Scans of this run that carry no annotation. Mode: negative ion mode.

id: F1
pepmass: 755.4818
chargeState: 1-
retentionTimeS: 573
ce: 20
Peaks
> 755.4868 88
> 751.0334 13
> 735.7274 5
> 692.7749 4
> 674.4856 12
> 674.1152 6
> 674.0073 10
> 673.4774 100
> 627.8153 10
> 606.3829 18
> 577.9375 14
> 531.5248 9
> 508.2324 13
> 477.8080 4
> 429.7712 7
> 391.2274 38
> 338.8698 8
> 328.8128 14
> 318.3679 13
> 281.2426 8
> 259.8419 7
> 255.2301 16
> 245.0904 6
> 191.0320 6
> 153.1828 12
> 146.1391 16
> 139.9675 11
> 125.8467 7
> 54.0000 18
//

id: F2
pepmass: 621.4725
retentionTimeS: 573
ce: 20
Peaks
> 562.5195 100
> 59.0139 43
//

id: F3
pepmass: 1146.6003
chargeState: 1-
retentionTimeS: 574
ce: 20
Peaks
> 1127.5386 7
> 1080.5588 31
> 1001.3994 11
> 983.4098 11
> 947.1035 11
> 944.5920 28
> 898.8830 9
> 885.0063 8
> 809.8929 8
> 803.4594 21
> 656.5217 22
> 651.2523 11
> 606.2029 10
> 541.8621 10
> 505.4317 7
> 425.6608 9
> 414.1581 16
> 403.8514 15
> 395.9481 8
> 388.8208 13
> 387.0254 100
> 369.0415 12
> 359.0788 8
> 352.9918 37
> 336.7170 11
> 305.1828 8
> 305.0195 90
> 299.0162 7
> 253.3129 20
> 233.2203 11
> 224.9994 10
> 223.0224 17
> 182.9403 7
> 161.7967 8
> 141.0179 29
> 109.1045 15
//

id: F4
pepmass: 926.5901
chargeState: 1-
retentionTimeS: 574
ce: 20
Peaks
> 844.6116 9
> 713.6007 8
> 696.8793 5
> 673.9359 12
> 666.1230 6
> 599.3946 6
> 588.8408 11
> 581.2846 11
> 534.2368 7
> 467.7780 9
> 448.1321 9
> 282.2504 13
> 264.9139 13
> 240.9571 12
> 211.8336 8
> 202.7770 12
> 170.2159 6
> 167.0116 100
> 147.0860 10
> 147.0031 21
> 141.1044 7
> 141.0180 95
> 131.1703 7
> 59.0132 22
//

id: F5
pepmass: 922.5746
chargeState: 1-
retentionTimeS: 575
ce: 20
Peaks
> 908.0835 17
> 870.5585 38
> 851.5300 23
> 848.5354 22
> 840.5685 45
> 836.5424 23
> 781.4965 14
> 779.9404 15
> 777.4700 60
> 777.3927 19
> 769.4977 100
> 767.4548 22
> 759.5811 41
> 757.5139 18
> 751.4052 18
> 687.4987 39
> 684.3406 21
> 640.6801 14
> 639.5463 60
> 611.8375 31
> 560.7908 20
> 508.8943 15
> 473.9837 21
> 473.2276 69
> 463.3177 52
> 447.7685 33
> 375.7664 21
> 363.2486 38
> 359.3393 16
> 262.8115 18
> 178.9688 17
> 162.9994 49
> 130.1279 14
> 110.0393 29
> 70.0199 25
> 58.0800 30
//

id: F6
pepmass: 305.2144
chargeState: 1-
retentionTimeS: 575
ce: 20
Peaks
> 305.2148 100
> 285.0554 10
> 244.2749 5
> 239.9478 3
> 217.0846 3
> 205.0754 19
> 147.8963 3
> 141.0171 43
> 99.0083 16
> 80.9636 16
> 80.0687 8
> 79.9576 32
> 59.0138 13
//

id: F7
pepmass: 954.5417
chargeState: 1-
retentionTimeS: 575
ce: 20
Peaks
> 954.5400 13
> 894.5212 4
> 892.6099 5
> 874.2564 5
> 874.2153 8
> 873.5474 20
> 872.5421 80
> 847.3818 5
> 834.2223 7
> 791.5352 16
> 790.5398 100
> 790.4126 5
> 720.0625 10
> 621.1251 8
> 450.5490 5
> 409.2321 11
> 378.1967 8
> 371.3878 6
> 327.2311 23
> 310.3770 4
> 283.2642 19
> 228.8031 7
> 72.0612 8
//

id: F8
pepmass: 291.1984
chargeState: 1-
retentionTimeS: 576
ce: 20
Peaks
> 291.1977 100
> 272.3034 5
> 268.9730 5
> 258.0638 3
> 232.0859 3
> 231.1762 7
> 202.8566 2
> 130.0446 5
> 105.0646 2
> 86.9551 3
> 79.9561 28
> 41.9116 3
//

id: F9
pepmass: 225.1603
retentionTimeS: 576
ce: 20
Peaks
> 225.1605 48
> 178.0709 12
> 150.0210 7
> 143.0804 14
> 122.9015 13
> 83.0498 100
> 56.9263 31
> 41.9987 21
//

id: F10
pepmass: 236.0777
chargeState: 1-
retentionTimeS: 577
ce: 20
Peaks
> 203.0448 25
> 192.1770 33
> 183.8861 12
> 132.0494 100
> 114.0365 33
> 79.9409 12
> 49.0345 5
//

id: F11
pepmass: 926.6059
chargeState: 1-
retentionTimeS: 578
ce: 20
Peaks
> 865.1258 4
> 844.6041 7
> 773.4738 5
> 714.2654 5
> 636.7618 4
> 544.7373 5
> 404.9762 5
> 167.0113 33
> 142.9100 4
> 141.0151 100
> 65.0006 8
> 59.0149 8
//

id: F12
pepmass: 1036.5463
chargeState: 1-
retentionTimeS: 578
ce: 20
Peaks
> 1036.5531 56
> 976.4802 7
> 955.5587 7
> 936.4927 10
> 926.3218 7
> 925.3807 7
> 897.5381 7
> 873.5375 12
> 873.3421 22
> 872.5413 100
> 809.9026 7
> 802.4534 10
> 797.8043 24
> 790.5321 39
> 708.9758 11
> 682.8781 9
> 614.2288 13
> 535.5144 16
> 512.9595 14
> 483.1975 16
> 414.9462 11
> 406.4453 15
> 328.0321 12
> 327.7553 7
> 312.2100 9
> 305.0188 13
> 303.1887 13
> 185.1702 8
> 155.8134 15
> 141.0137 12
> 120.0635 7
> 114.9856 9
> 112.9832 27
> 101.0520 9
> 69.9882 18
> 68.9942 20
//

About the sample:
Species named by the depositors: Mesocricetus auratus
MS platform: Agilent 6545 QTOF
Study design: Untargeted lipidomics of Syrian hamster brain across hibernation stages: torpor, arousal and euthermic control. The study uses iterative MS/MS to annotate brain lipids and re-identify a methylated lysophosphatidic acid that increases in torpor.
Preparation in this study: Right brain hemisphere snap-frozen, lipids extracted at CEMBIO; reversed-phase UHPLC (Poroshell 120 EC-C18) with Agilent 6545 QTOF-MS, positive and negative ESI, iterative MS/MS.
Sample: chromatography: Reversed phase; Agilent InfinityLab Poroshell 120 EC-C18 (100 x 3mm,2.7um); material: Brain
Project: Advanced Lipidomics Using UHPLC-ESI-QTOF-MS/MS Reveals Novel Lipids in Hibernating Syrian Hamsters
